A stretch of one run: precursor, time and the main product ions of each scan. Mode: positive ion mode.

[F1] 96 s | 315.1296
    70.0212|968
    80.9869|810
    105.0186|710
    109.0120|1030
    124.9387|1348
    135.0018|10000
    135.0293|538
    136.0450|534
    190.0273|746
    193.0394|2966
    226.0925|618
    229.8754|607
    233.0689|887
    236.0795|535
    243.0324|798
    257.0945|1094
    279.0796|856
    291.1442|1389

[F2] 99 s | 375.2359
    58.0241|10000
    83.9987|3435
    85.0025|573
    85.0326|758
    86.0144|2208
    86.0488|421
    87.9921|715
    104.9832|420
    110.0440|415
    113.0234|489
    125.0537|546
    150.0754|763
    151.0748|459
    152.0910|1659
    153.0517|703
    236.1079|478
    263.1218|7158
    264.1281|581

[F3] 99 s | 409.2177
    81.9926|4096
    93.0253|4106
    97.0138|4328
    181.0303|10000
    195.0429|4475
    199.0827|4511
    225.0164|4295
    236.0750|3401
    237.0504|3737
    251.0726|5698
    251.0885|6044
    275.1810|7128
    295.0875|3191
    295.1313|3349
    298.1518|4172
    305.1482|3501
    307.1445|3584
    351.0655|3574

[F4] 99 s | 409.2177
    55.0154|3074
    58.0219|8081
    99.0125|4775
    121.0121|3164
    135.0660|3052
    147.9865|3496
    197.0278|3672
    207.0557|3423
    212.0789|5366
    215.0568|3132
    221.0590|5083
    223.0488|3972
    279.1024|5464
    351.1238|10000
    353.1490|3750
    353.1753|5698
    354.0392|3906
    409.2148|4072

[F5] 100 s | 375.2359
    110.9975|6324
    119.0337|5070
    128.0214|6013
    225.0648|4983
    225.1620|10000
    239.0906|5324
    240.0064|5920
    265.0977|8709
    275.1062|7037
    318.1952|7819
    319.1303|7619
    321.1185|6375
    325.1295|5579
    333.1193|6064
    347.9770|6221
    357.1126|6722
    358.1803|6064
    359.1277|4950

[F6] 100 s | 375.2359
    58.0226|10000
    68.0062|4504
    83.9962|6294
    84.9823|6938
    95.0340|4648
    97.0157|4944
    105.0210|5107
    107.0355|7104
    123.0274|7144
    133.0474|5439
    136.0240|7563
    149.0421|6479
    172.9015|5181
    176.9102|4856
    185.0213|5063
    191.0118|4717
    263.1153|4568
    315.9913|5513

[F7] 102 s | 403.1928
    58.0256|3093
    124.0274|5955
    146.0262|5665
    149.0759|7216
    163.0605|2763
    178.9890|3342
    181.0454|5166
    224.0226|4627
    227.9885|2741
    229.0814|5384
    230.0819|4217
    233.0555|5306
    251.0441|10000
    278.1301|3940
    319.1268|2758
    320.1044|5992
    334.0562|3012
    375.1568|5928

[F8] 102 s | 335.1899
    119.0330|4589
    119.9909|5300
    123.0292|9241
    124.9701|5828
    137.0118|7596
    181.0266|8448
    195.0072|5108
    257.0851|4594
    275.1004|8128
    277.0788|4453
    277.1342|4406
    279.1016|10000
    291.1545|4835
    293.0906|4926
    317.1323|4374
    318.1567|5502
    319.1328|4788
    320.0634|4596

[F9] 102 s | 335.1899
    58.0221|5234
    81.0226|9043
    84.9778|4839
    97.0199|7559
    97.0494|6479
    107.0339|4932
    109.0464|5098
    119.0336|6772
    123.0290|6226
    125.0085|6670
    131.0361|5376
    145.0536|6431
    147.0252|4900
    163.0121|5122
    183.0515|5073
    197.0121|10000
    209.0183|6392
    221.0639|4722

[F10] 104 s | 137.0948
    50.9867|1285
    52.9972|3982
    54.9763|3059
    54.9894|3279
    56.9936|725
    62.9788|2917
    64.9945|4924
    65.9908|701
    67.0110|3511
    76.9921|10000
    79.0045|2192
    82.0173|1678
    84.9586|1858
    92.0070|1155
    93.0208|804
    105.0145|1273
    107.0007|2349
    108.0014|1412

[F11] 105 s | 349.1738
    56.9922|10000
    58.0219|4019
    70.0289|5195
    81.9887|2883
    91.0047|3267
    95.0394|3792
    96.0404|3313
    111.0415|3748
    120.0239|3403
    122.0137|4138
    135.0457|3799
    175.0270|5986
    177.0332|3193
    179.0185|3013
    198.0221|2998
    201.0759|3987
    245.1082|4053
    277.0416|2788

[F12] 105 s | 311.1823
    49.9621|2240
    65.9881|2830
    67.0109|2756
    68.9881|3105
    83.9958|6416
    91.0047|2566
    94.0171|2042
    95.0337|3093
    98.0542|2974
    107.0368|2991
    108.0229|2927
    109.0475|2600
    135.0390|3206
    175.0311|10000
    197.0788|2446
    202.0227|2042
    247.0270|3047
    282.0664|2603

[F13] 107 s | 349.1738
    57.0292|4565
    58.0230|9653
    67.0119|4202
    81.0236|10000
    83.9951|6484
    91.0071|5718
    93.0243|5034
    95.0359|5195
    96.0296|5728
    133.0490|5205
    141.9844|4827
    146.0135|7832
    166.0060|5679
    191.0502|5405
    215.0462|4822
    224.1681|5005
    232.0008|5737
    293.1150|5205

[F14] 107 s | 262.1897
    69.0256|1827
    84.9847|981
    109.0408|4929
    110.0486|1241
    122.0183|1672
    125.0567|1054
    137.0424|1520
    147.0305|1053
    151.0194|933
    176.8953|10000
    177.0853|9971
    178.0899|1998
    219.0345|983
    233.9549|8027
    234.9569|2419
    237.9703|974
    245.0869|1433
    246.0229|984

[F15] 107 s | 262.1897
    55.0142|4202
    56.0091|1749
    58.0225|3806
    67.0090|3013
    68.0090|1904
    79.0071|2079
    81.0239|2229
    94.0159|4688
    95.0395|1982
    105.0208|2852
    107.0342|2162
    108.0311|3967
    109.0395|4263
    109.0511|2573
    110.9315|3220
    148.9011|10000
    176.8981|9419
    177.8973|2839

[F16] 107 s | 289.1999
    58.0241|945
    83.0401|1281
    94.0276|1142
    109.0394|4121
    125.0542|2494
    147.0317|1323
    150.0480|1964
    150.0715|2004
    151.0549|1223
    174.0795|1089
    177.0854|10000
    178.0901|1650
    179.0540|955
    194.0866|1236
    205.9771|1017
    206.0778|1024
    262.1376|3870
    271.1481|1104

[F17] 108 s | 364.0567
    49.9622|4358
    57.9137|1140
    58.0250|6958
    68.9906|853
    69.0256|2401
    80.9833|1797
    81.0208|1181
    107.0394|822
    110.0416|1505
    123.0282|3940
    135.0300|2281
    151.0155|575
    172.9053|6538
    173.9043|3062
    174.8969|10000
    189.0359|1604
    253.0589|1949
    337.0085|865

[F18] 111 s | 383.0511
    57.0281|903
    58.0254|412
    71.0076|419
    80.9844|978
    94.9996|1281
    109.0197|832
    130.9984|635
    135.0019|10000
    136.0123|966
    159.0685|442
    174.8965|394
    193.0391|3401
    202.1127|681
    215.9091|394
    234.0587|345
    256.0542|344
    306.2673|394
    336.9871|535

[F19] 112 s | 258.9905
    57.0285|489
    83.0088|368
    121.0494|361
    144.9043|391
    146.9128|764
    172.9014|10000
    173.9032|1177
    174.8996|9224
    175.9025|1030
    176.8964|237
    212.9260|417
    217.1054|505
    219.1169|243
    225.1012|366
    229.9671|398
    231.9562|775
    243.0813|383
    245.0059|312

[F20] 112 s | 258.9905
    69.0229|588
    72.0028|370
    107.0369|397
    108.9347|424
    144.9072|841
    145.9085|561
    161.0278|321
    172.9009|8408
    173.0394|737
    173.9028|1724
    174.9002|10000
    175.9030|440
    203.0528|378
    215.0851|349
    220.1365|349
    225.0944|386
    231.1277|315
    232.0714|530

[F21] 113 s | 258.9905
    54.9786|1271
    55.0128|2432
    57.0297|661
    73.9690|1823
    91.0050|1326
    105.0189|1750
    108.9333|3010
    110.9312|1398
    121.0502|721
    144.9099|6880
    145.9074|770
    146.9040|10000
    172.9045|1688
    173.0388|875
    174.8990|5454
    175.0377|1012
    179.0336|1004
    186.0393|626

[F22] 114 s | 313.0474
    58.0225|2641
    95.0027|970
    96.0349|954
    115.0231|984
    142.0416|1105
    155.0132|1111
    167.0257|10000
    171.0688|856
    172.9034|1426
    189.1093|1095
    200.1057|1093
    200.9682|1511
    240.9777|818
    255.0931|913
    269.1212|1123
    277.1647|1454
    285.1358|1009
    295.1685|2145

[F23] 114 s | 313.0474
    60.9877|1990
    68.9882|2284
    81.0242|2067
    91.0056|2289
    96.0315|2482
    104.9835|3083
    108.9355|2405
    124.0275|2788
    134.0108|2045
    143.9652|2168
    144.9090|5918
    146.9062|2632
    165.9635|2092
    172.9034|6084
    174.8973|10000
    175.8992|2449
    184.9712|1934
    242.0292|1509

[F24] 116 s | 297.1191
    49.9622|627
    58.0218|788
    59.0107|994
    80.9857|5908
    87.0551|883
    104.9824|1910
    109.0513|688
    116.9898|787
    126.0828|803
    128.9433|704
    139.0200|775
    148.0176|945
    175.0320|1277
    177.0793|795
    185.0749|553
    191.0147|565
    270.0540|10000
    271.0619|2168

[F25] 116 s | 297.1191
    55.0164|1748
    77.9855|1112
    93.0237|1324
    98.0464|2754
    104.9831|10000
    105.9933|3972
    106.9663|5161
    107.0339|2155
    120.0355|4480
    121.0509|3362
    122.9359|1356
    122.9745|3096
    144.9056|2031
    172.8985|7720
    173.0118|1687
    173.0510|1598
    173.0886|3496
    178.9711|2228

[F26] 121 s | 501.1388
    81.0241|7688
    98.9904|7661
    173.9027|5038
    239.0551|7825
    241.1281|10000
    255.1036|6722
    304.9827|4778
    307.0987|5264
    327.1098|5178
    332.9523|6617
    358.1095|7452
    371.1477|5181
    397.0479|4514
    406.2182|6431
    474.0876|5041
    484.1951|5656
    485.2080|6496
    486.1237|5826

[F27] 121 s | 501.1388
    72.0371|8501
    80.9849|5181
    109.0534|4836
    126.0401|4695
    133.0516|5566
    139.0555|5967
    148.0178|8530
    197.0293|4932
    200.9973|6074
    251.9413|6147
    289.0829|7310
    307.0582|5059
    323.0059|5796
    331.1005|4780
    350.9938|7954
    447.2456|4875
    474.0895|7041
    476.0820|10000

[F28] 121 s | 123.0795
    50.9826|7114
    53.0013|558
    55.0144|1504
    56.0169|720
    58.0250|1552
    59.0281|1362
    64.9946|885
    67.0120|2507
    69.0235|249
    76.9935|10000
    79.0079|4485
    80.0123|572
    93.0239|714
    95.0023|404
    105.0203|313

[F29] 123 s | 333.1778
    80.9870|2951
    122.9891|1847
    123.0279|2273
    126.0424|1484
    147.0628|1850
    148.0193|2883
    181.0297|9923
    182.0283|2372
    183.0387|2693
    223.0748|1471
    275.1054|1557
    276.1065|2850
    277.0859|1909
    277.1225|9932
    278.1227|1608
    306.1122|10000
    307.1147|1718
    308.1315|2838

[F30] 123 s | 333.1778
    56.9931|5757
    67.0088|3345
    69.0251|4473
    70.0254|5830
    79.0110|7393
    83.0378|5317
    91.0067|4265
    105.0204|10000
    109.0101|5820
    139.0178|5791
    141.0373|9683
    147.0228|3176
    148.0606|5479
    159.0186|3191
    198.0691|3992
    213.0523|5962
    228.0133|3545
    270.0096|3494

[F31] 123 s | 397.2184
    59.0187|7372
    141.0480|2227
    149.0732|2080
    153.8597|2588
    159.9799|2136
    183.0770|3243
    228.1020|2132
    237.1385|1882
    245.0704|10000
    278.1547|2081
    279.1480|2975
    283.0915|2174
    313.9373|1789
    314.1422|1794
    363.1980|2002
    365.1365|3157
    370.0040|2737
    384.2197|3034

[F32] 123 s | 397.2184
    58.0244|582
    80.9842|941
    109.0525|595
    121.0450|653
    147.0605|724
    165.0277|629
    173.9977|676
    175.0314|695
    185.0410|853
    214.0737|728
    245.0721|10000
    246.0665|1160
    261.0731|975
    268.0153|638
    295.1335|627
    330.1171|902
    361.1360|606
    362.0741|629

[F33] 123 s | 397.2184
    69.0267|2283
    80.9840|4175
    90.9913|10000
    111.0269|2976
    119.0337|2496
    148.0228|3740
    151.0668|2274
    164.0261|3325
    176.8997|1976
    177.0797|4341
    189.0693|2668
    234.0527|3259
    245.0793|5391
    248.0342|2172
    262.0663|2311
    327.0097|1935
    335.0341|1901
    353.1121|2388

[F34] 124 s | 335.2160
    107.0342|2982
    109.0535|1574
    123.0265|4626
    135.0617|2850
    149.0255|1497
    167.0464|2116
    183.0847|2653
    185.0969|1452
    219.1206|3198
    233.0929|1535
    255.0210|3376
    277.0829|1987
    277.1242|10000
    277.1578|1525
    279.1336|2320
    303.1736|1703
    317.1476|1668
    319.2029|1833

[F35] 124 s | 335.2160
    80.0024|1924
    83.0383|1504
    85.0198|2646
    95.0353|1240
    105.0180|1161
    121.0426|1002
    121.0530|1392
    129.0018|1478
    135.0618|1297
    137.0421|2112
    139.0244|1402
    170.9498|1976
    189.1138|2128
    194.0252|2573
    255.0220|2055
    277.1247|10000
    308.1278|1049
    321.1961|1038

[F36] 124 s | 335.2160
    57.0292|3428
    59.0059|1168
    72.9837|1530
    79.0111|1678
    81.0216|1711
    95.0395|3403
    105.0220|10000
    106.0221|3000
    107.0344|2008
    109.0505|1095
    119.0336|3574
    121.0487|1151
    131.0328|1199
    135.0645|1201
    145.0462|1063
    162.0435|1224
    218.1395|1514
    288.0119|1263

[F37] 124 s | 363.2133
    56.9933|5381
    57.0291|10000
    59.0066|6011
    69.0283|4944
    70.0318|5200
    76.9923|4639
    83.0389|6201
    85.0133|6533
    93.0213|5610
    95.0375|6025
    105.0231|5957
    107.0348|6650
    109.0537|7461
    130.0144|4370
    130.0260|5625
    134.0150|4990
    139.0207|4060
    175.0564|5127

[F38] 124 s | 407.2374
    57.0275|3940
    69.0276|3936
    122.9908|7516
    123.0254|5403
    135.0703|4797
    137.0476|4375
    151.0179|4060
    180.0529|4444
    221.0580|4786
    223.0397|6848
    235.0714|10000
    258.0737|4590
    267.0938|3947
    295.1375|4317
    335.1728|3940
    347.1637|4020
    349.1397|4971
    350.1473|4165

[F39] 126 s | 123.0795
    49.9743|2472
    50.9830|5151
    52.9989|1598
    55.0126|6538
    62.9788|883
    64.0609|896
    67.0126|1423
    76.9934|10000
    77.9959|777
    79.0095|1580
    81.0188|518

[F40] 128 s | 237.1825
    69.0259|6546
    83.0380|7042
    95.0378|7520
    97.0159|6268
    109.0509|7854
    113.0084|9826
    123.0638|5613
    133.0346|5704
    135.0642|9957
    137.0434|10000
    161.0749|6985
    163.0534|5539
    177.0728|6651
    177.1132|5586
    182.0611|7089
    183.0143|5395
    219.1117|7168
    222.0708|5995

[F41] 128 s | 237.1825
    55.0129|7168
    57.0298|10000
    68.9890|6562
    69.0281|4277
    80.9842|5396
    94.9991|3599
    95.0371|6484
    109.0525|9209
    110.9942|4556
    111.0304|6323
    120.0405|3650
    121.0499|8862
    123.0300|6597
    139.0204|4619
    161.0759|4314
    163.0599|5571
    179.0845|3896
    199.1050|3699

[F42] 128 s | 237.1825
    55.0129|10000
    67.0096|5537
    68.9903|5083
    69.0255|3616
    76.9923|5645
    81.0252|4744
    91.0041|2261
    93.0216|9536
    95.0373|1669
    99.9667|1483
    104.9863|1974
    108.0374|1099
    109.0139|2595
    123.0266|2615
    126.0109|1768
    141.0121|1967
    146.0059|4702
    165.0239|1494

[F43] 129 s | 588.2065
    59.0197|5666
    148.0149|3558
    156.0615|4054
    169.0280|6694
    177.0423|5844
    227.0775|3601
    247.0823|3515
    293.1282|3347
    306.9417|10000
    307.1102|2920
    367.0043|5003
    420.0346|3614
    436.0490|5437
    436.0765|7040
    438.0637|3805
    529.0704|3352
    533.2093|2925
    563.1648|6745

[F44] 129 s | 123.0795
    50.9864|984
    51.9771|2371
    52.9983|2312
    55.0143|2703
    56.0061|560
    56.9947|561
    58.0245|10000
    59.0057|493
    59.0255|1364
    76.9951|2651
    77.9995|2272
    79.0096|4863
    91.0077|417
    93.0211|1990
    106.9986|1602

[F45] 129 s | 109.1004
    52.9989|508
    55.0143|3210
    56.9921|410
    67.0107|10000
    68.0050|240
    68.0147|229
    69.0261|2213
    70.0270|606
    72.9649|367
    73.9705|8799
    74.9762|1527
    81.0244|2979
    82.0286|670
    83.0034|709
    93.9953|598

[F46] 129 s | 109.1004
    52.9978|264
    55.0147|1729
    64.9953|678
    66.0046|610
    67.0106|3904
    69.0283|420
    72.9636|326
    73.9702|10000
    74.9772|829
    76.9947|498
    79.0104|1018
    81.0228|1320
    83.9297|260
    93.9938|240
    94.0298|212
    96.0055|210

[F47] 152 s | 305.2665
    57.0852|1715
    58.0774|1246
    69.0847|2379
    71.1020|2500
    85.1150|1406
    86.1194|1345
    89.0779|10000
    113.1490|2013
    123.1331|1027
    125.1552|1470
    127.1277|1562
    133.1016|2600
    133.1112|1653
    137.1498|2279
    141.1422|1510
    151.1145|3059
    152.1155|3240
    289.2643|970

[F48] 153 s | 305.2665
    55.0699|3071
    57.0498|1976
    57.0852|10000
    58.0861|4719
    67.0711|3110
    80.0748|1443
    83.1071|952
    85.0442|1175
    85.0794|2042
    89.0778|1339
    91.0720|5659
    92.0742|1790
    93.0841|1240
    108.1096|1594
    123.1320|1588
    208.1396|2874
    212.2552|2134
    223.9677|1262

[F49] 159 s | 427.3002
    98.9957|8917
    101.0132|2610
    109.0100|2998
    109.0500|7263
    111.0661|5603
    128.9982|2413
    147.0135|5146
    151.0923|5059
    207.1185|4711
    238.1024|5521
    291.2027|3389
    321.1558|2058
    359.2719|3197
    377.2510|4392
    393.3076|3304
    409.2187|1865
    411.2455|8979
    413.2745|10000

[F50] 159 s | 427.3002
    67.0097|2800
    71.0399|4738
    72.0475|2493
    84.9839|6005
    109.0496|10000
    115.0238|5226
    135.0651|6387
    153.0410|6763
    159.0620|4552
    172.8981|7473
    173.0750|2274
    179.0862|2402
    188.0590|5903
    193.1330|2278
    203.1311|2218
    260.2049|2187
    267.2024|2560
    413.2895|5280

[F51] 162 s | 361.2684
    55.0118|3499
    57.0286|4619
    69.0264|10000
    71.0420|1854
    81.0222|7144
    83.0380|3508
    95.0364|6538
    107.0360|4531
    109.0143|2219
    109.0516|9141
    111.0276|2286
    123.0281|3625
    133.0470|4023
    162.0429|2338
    164.1233|3757
    187.0969|3853
    241.1386|1720
    287.0001|3052

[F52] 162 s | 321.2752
    55.0139|9307
    56.9903|2632
    57.0278|2676
    66.0050|2263
    67.0122|8828
    69.0267|7065
    70.0289|2522
    81.0255|2810
    83.0376|2285
    95.0373|5186
    105.0209|5649
    107.0377|2433
    109.0520|10000
    110.0527|2083
    121.0485|2607
    123.0325|2053
    124.0286|2103
    137.0433|4917

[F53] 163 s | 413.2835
    109.0152|6263
    109.0501|2681
    123.0627|6751
    124.0707|7422
    137.0422|5775
    203.0848|7242
    209.1204|9910
    249.1214|4525
    263.1812|6473
    296.0826|3685
    331.2373|7190
    333.2667|5145
    337.2361|5691
    363.2763|8114
    367.2936|2279
    396.2612|10000
    397.2887|3327
    398.2552|5759

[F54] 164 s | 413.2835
    55.0127|8296
    56.0060|10000
    57.0279|8008
    67.0093|4854
    68.9879|9590
    69.0279|6602
    76.9921|6919
    85.0191|5552
    94.9994|7534
    95.0355|8057
    97.0526|7749
    121.0475|4863
    123.0262|9302
    135.0255|6436
    145.0487|5630
    147.9839|5190
    149.0800|4985
    384.1526|9619

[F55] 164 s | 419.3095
    56.9929|2896
    99.0315|3666
    109.0534|8221
    113.0057|4369
    151.0968|5874
    155.0565|3157
    191.1353|3289
    193.0997|5357
    225.0952|3327
    239.0713|3046
    243.0086|7570
    244.1178|3826
    263.1035|3501
    327.2266|5039
    361.2154|2940
    401.2790|10000
    403.2753|3852
    403.3084|3418

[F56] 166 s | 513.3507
    59.0592|446
    69.0664|629
    72.0780|537
    175.1103|302
    191.0692|541
    221.1101|314
    223.1602|363
    237.1396|335
    263.1236|352
    283.2162|382
    358.2546|333
    386.3008|312
    453.3584|354
    455.3073|339
    457.3299|392
    459.3569|320
    498.3153|281
    513.3553|10000

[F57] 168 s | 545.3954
    59.0586|8777
    81.0700|4831
    99.0807|6960
    123.0409|5073
    123.0798|5919
    124.0792|5289
    125.0958|8365
    141.0900|4711
    155.1044|10000
    163.1104|6762
    181.0789|5986
    181.1179|4719
    191.1413|4833
    193.0831|5466
    197.0798|4839
    267.1247|9068
    416.3215|5601
    531.3856|5627

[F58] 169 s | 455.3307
    455.3346|10000

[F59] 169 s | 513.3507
    207.1270|254
    259.0689|331
    277.0844|522
    432.3832|163
    458.3644|287
    484.2911|253
    499.2678|236
    513.3548|10000

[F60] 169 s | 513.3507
    80.0575|345
    109.1097|266
    163.1049|344
    357.2743|471
    429.2495|717
    457.2950|541
    471.2998|226
    487.3699|229
    495.3268|478
    513.3543|10000

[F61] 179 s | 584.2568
    84.0854|311
    111.1170|246
    286.1308|2861
    287.1290|442
    291.2595|267
    293.2079|509
    297.1194|305
    298.1377|294
    299.1383|10000
    300.1410|1661
    301.1376|232
    335.1412|428
    341.2953|305
    487.3698|218
    487.4459|229
    495.2350|272
    511.2332|330
    584.2640|2098

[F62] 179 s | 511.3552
    60.0798|404
    144.0418|383
    181.1162|317
    182.0828|339
    205.1021|292
    247.1629|303
    269.2009|515
    291.1896|335
    299.0290|446
    393.2773|514
    435.3707|292
    439.2928|455
    439.3770|613
    493.3104|300
    493.4184|468
    494.4363|340
    497.4369|377
    511.3556|10000

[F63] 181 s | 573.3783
    95.0789|1286
    105.0684|1134
    108.0526|2107
    109.0631|1363
    109.1003|1036
    123.0791|1561
    233.1474|1461
    237.1070|1489
    265.1358|1618
    333.2762|1795
    415.3564|1134
    417.3365|1157
    469.3139|1039
    515.3723|1798
    515.4139|1538
    517.3713|1175
    555.4050|1250
    573.3774|10000

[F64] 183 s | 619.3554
    69.0320|670
    151.1488|625
    224.2216|775
    237.1022|641
    266.9943|319
    291.2541|899
    309.1712|499
    449.3560|426
    487.0043|375
    504.3484|407
    509.3037|740
    539.4042|397
    559.4420|875
    561.4229|392
    583.4548|389
    601.3867|767
    601.5298|850
    619.3622|10000

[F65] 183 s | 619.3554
    69.0309|677
    155.0278|1128
    207.1385|1459
    267.0006|952
    279.1923|1090
    281.1851|1511
    283.0390|798
    289.1392|760
    291.2300|704
    303.2294|723
    309.3128|672
    373.3012|811
    405.3212|958
    418.1290|804
    504.3623|1788
    515.4939|1047
    559.4347|875
    619.3584|10000

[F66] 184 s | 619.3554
    105.0600|2678
    111.0142|2086
    123.1125|3823
    138.0677|1946
    181.0798|1899
    205.1532|2603
    207.1736|3035
    250.1077|4036
    335.1884|2729
    338.3364|2405
    349.2618|5952
    392.1443|1897
    447.3791|2367
    461.3244|3479
    492.3311|2327
    541.4574|2083
    558.4457|2786
    619.3583|10000

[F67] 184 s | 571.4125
    59.0600|3190
    87.0572|9249
    136.1205|4087
    151.1108|5585
    193.0795|10000
    249.1533|4758
    280.7458|2805
    319.2211|6830
    324.0097|2641
    486.8895|3693
    513.3950|4314
    515.3334|2724
    539.4474|7101
    554.4439|3070
    555.4283|2960
    556.3954|4285
    556.4849|4552
    569.8931|7069

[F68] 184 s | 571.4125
    89.0556|4501
    137.0937|8558
    149.1372|10000
    151.1497|4386
    155.0780|8960
    177.1185|8135
    180.1790|6249
    183.1069|7691
    193.0806|5316
    243.1013|4638
    318.2354|4903
    349.3022|5135
    361.2657|8303
    401.2987|8400
    431.3841|7956
    511.3677|4215
    515.4116|4233
    553.4158|9801

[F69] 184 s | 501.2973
    127.0361|1274
    137.0572|3267
    151.1092|1849
    151.1473|1571
    237.1440|3357
    239.1226|2683
    247.2502|1560
    273.2536|3472
    292.1581|3313
    319.2595|3010
    377.2921|1321
    428.3440|1927
    471.2465|794
    485.3504|4047
    485.4257|1001
    498.8445|1646
    501.2996|10000

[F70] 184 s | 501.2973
    83.0871|3030
    124.1161|3825
    133.0872|3018
    135.0795|3656
    135.1128|3669
    163.1470|9413
    177.1096|4484
    197.0222|3424
    229.0791|6099
    235.1372|3837
    265.2581|3025
    283.2554|3302
    342.3046|2959
    409.0657|3074
    414.3761|4347
    415.4082|2717
    447.4005|2983
    501.3027|10000

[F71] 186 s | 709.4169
    59.0585|350
    260.1091|423
    271.2338|198
    342.1705|134
    419.2855|155
    477.3489|806
    541.4259|272
    675.5321|544
    706.3425|239
    707.5929|169
    709.4237|10000

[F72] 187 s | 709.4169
    101.0693|2021
    125.0900|771
    140.0759|838
    266.1010|490
    365.3339|1023
    407.2735|655
    425.3009|430
    451.3008|436
    455.2318|430
    514.3225|633
    597.4504|430
    646.5437|470
    648.3743|637
    660.5278|503
    665.8717|641
    676.6595|569
    692.3851|559
    709.4262|10000

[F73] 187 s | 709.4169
    81.0665|4302
    95.0809|3774
    110.1040|2007
    113.1300|3279
    130.0616|2871
    141.0492|2517
    191.0708|1753
    239.0881|2261
    291.0573|2261
    305.1696|3071
    311.1933|2913
    376.3157|3599
    403.2749|2130
    476.1420|2964
    536.3562|1875
    536.4235|2063
    647.5499|2710
    709.4257|10000

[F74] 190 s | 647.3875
    369.1700|933
    606.3908|233
    645.4030|66
    647.3898|10000

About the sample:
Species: Antarctic bacteria
Mass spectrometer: Agilent QTOF
Preparation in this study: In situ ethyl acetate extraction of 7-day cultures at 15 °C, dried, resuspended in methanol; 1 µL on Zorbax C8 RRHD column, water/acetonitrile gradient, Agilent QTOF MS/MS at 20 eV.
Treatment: sodium nitroprusside (SNP)
Dataset: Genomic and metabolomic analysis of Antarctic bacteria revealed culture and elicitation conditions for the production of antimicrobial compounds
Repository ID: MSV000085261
